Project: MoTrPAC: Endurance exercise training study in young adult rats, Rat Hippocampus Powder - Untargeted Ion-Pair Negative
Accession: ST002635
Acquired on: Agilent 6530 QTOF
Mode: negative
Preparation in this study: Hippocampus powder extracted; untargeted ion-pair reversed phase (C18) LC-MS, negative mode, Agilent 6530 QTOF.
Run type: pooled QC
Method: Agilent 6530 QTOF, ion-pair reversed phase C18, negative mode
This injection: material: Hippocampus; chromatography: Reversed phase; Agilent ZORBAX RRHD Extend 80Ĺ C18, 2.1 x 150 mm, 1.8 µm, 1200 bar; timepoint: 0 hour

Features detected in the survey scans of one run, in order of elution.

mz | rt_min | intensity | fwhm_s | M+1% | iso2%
63.993 | 16.29 | 1.3e3 | 20 | - | -
1144.134 | 16.29 | 1.2e3 | 7 | - | -
634.271 | 16.31 | 2.9e3 | 7 | - | -
719.249 | 16.31 | 2.8e3 | 7 | - | -
804.225 | 16.31 | 2.3e3 | 6 | 27 | -
655.491 | 16.31 | 1.7e3 | 5 | - | -
418.299 | 16.31 | 1.3e3 | 6 | - | -
628.320 | 16.31 | 1.1e3 | 14 | - | -
658.472 | 16.33 | 2.4e3 | 4 | - | -
877.724 | 16.33 | 1.3e3 | 4 | - | -
580.116 | 16.33 | 1.1e3 | 38 | - | -
433.255 | 16.34 | 2.2e3 | 6 | - | -
561.486 | 16.34 | 1.5e3 | 7 | - | -
305.023 | 16.34 | 1.4e3 | 29 | - | -
566.386 | 16.34 | 1.3e3 | 11 | - | -
576.375 | 16.34 | 1.2e3 | 45 | - | -
419.240 | 16.36 | 1.3e3 | 12 | - | -
729.593 | 16.36 | 1.2e3 | 10 | - | -
651.078 | 16.36 | 1.2e3 | 39 | - | -
611.503 | 16.38 | 2.6e3 | 6 | 53 | -
391.287 | 16.38 | 1.5e3 | 10 | - | -
444.317 | 16.38 | 1.3e3 | 6 | - | -
491.328 | 16.38 | 1.3e3 | 23 | - | -
1124.208 | 16.38 | 1.2e3 | 36 | - | -
492.320 | 16.39 | 2.3e3 | 15 | - | -
559.225 | 16.39 | 2.2e3 | 7 | 46 | -
953.041 | 16.39 | 2.0e3 | 39 | - | -
569.357 | 16.39 | 1.7e3 | 13 | - | -
589.520 | 16.39 | 1.1e3 | 6 | - | -
792.602 | 16.39 | 1.1e3 | 8 | - | -
477.219 | 16.41 | 4.0e3 | 7 | - | -
615.535 | 16.41 | 3.7e3 | 5 | - | -
1038.018 | 16.41 | 2.5e3 | 39 | - | -
443.248 | 16.41 | 2.4e3 | 7 | - | -
722.497 | 16.41 | 2.3e3 | 6 | 53 | -
467.288 | 16.41 | 2.2e3 | 9 | - | -
830.629 | 16.41 | 2.2e3 | 6 | 40 | -
559.955 | 16.41 | 1.8e3 | 36 | - | -
506.243 | 16.41 | 1.5e3 | 7 | - | -
641.226 | 16.41 | 1.4e3 | 6 | - | -
